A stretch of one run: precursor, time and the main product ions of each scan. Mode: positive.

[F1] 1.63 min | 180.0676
mass/charge,RelativeIntensity
77.041,173
95.052,61
97.970,116
99.008,57
105.037,999
106.041,52
113.965,64
134.943,64

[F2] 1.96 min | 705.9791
mass/charge,RelativeIntensity
84.083,94
564.949,54
582.009,54
602.023,120
622.021,58
644.010,999
645.014,90
705.985,295

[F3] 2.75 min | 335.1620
mass/charge,RelativeIntensity
84.085,101
101.068,56
107.088,56
120.086,46
135.056,140
137.077,71
141.068,52
235.111,784
269.130,50
275.148,43
333.157,48
335.163,999

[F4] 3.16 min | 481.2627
mass/charge,RelativeIntensity
84.047,37
84.084,47
86.098,56
110.074,45
120.084,64
129.104,121
130.086,40
136.076,58
157.096,40
189.094,48
212.113,43
215.140,73
223.106,47
226.125,35
249.085,46
259.109,41
337.186,43
362.184,37
370.937,37
374.156,40
397.180,36
481.263,999

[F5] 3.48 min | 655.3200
mass/charge,RelativeIntensity
86.099,593
120.082,985
133.090,364
136.077,892
173.130,985
180.123,406
199.185,388
201.126,723
272.172,527
279.135,415
490.238,369
501.282,826
572.746,388
616.302,999
618.300,476
622.025,486
653.266,355
653.341,486

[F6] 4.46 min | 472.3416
mass/charge,RelativeIntensity
96.048,39
112.077,67
135.124,53
147.120,55
158.123,37
159.116,41
161.133,62
171.119,38
173.134,112
175.149,42
185.131,71
187.148,49
190.168,38
201.162,39
211.149,53
230.106,51
454.345,67
472.343,999

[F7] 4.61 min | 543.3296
mass/charge,RelativeIntensity
86.099,53
123.045,41
217.118,45
250.941,44
429.301,43
500.338,41
541.310,74
543.330,999

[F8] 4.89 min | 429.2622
mass/charge,RelativeIntensity
93.072,46
131.005,73
147.119,44
157.110,63
159.122,59
161.133,57
173.138,41
224.940,44
283.159,51
395.298,80
429.262,999

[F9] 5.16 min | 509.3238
mass/charge,RelativeIntensity
145.103,96
358.085,57
395.336,77
413.348,136
427.221,90
431.354,89
445.233,200
454.760,57
463.245,91
476.288,54
481.245,55
482.254,95
509.324,999

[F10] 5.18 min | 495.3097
mass/charge,RelativeIntensity
120.967,127
145.101,53
397.273,59
429.238,47
447.245,106
448.249,60
451.240,48
453.254,49
464.245,94
465.250,172
466.257,46
467.260,52
495.308,999

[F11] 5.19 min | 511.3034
mass/charge,RelativeIntensity
93.071,55
105.073,47
249.159,45
356.270,62
413.341,80
447.249,85
463.230,46
465.256,48
473.292,45
481.250,118
509.250,50
509.323,167
511.303,999

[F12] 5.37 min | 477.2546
mass/charge,RelativeIntensity
395.227,125
413.236,119
414.243,80
431.247,658
432.253,194
449.261,999
450.261,284
451.268,67
467.276,77
474.369,43

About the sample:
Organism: Mus musculus
Mass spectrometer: maXis
Material: feces
Genotype: TH-Cre
Treatment: activating DREADD virus with C21
Time: day 9 of C21
Accession: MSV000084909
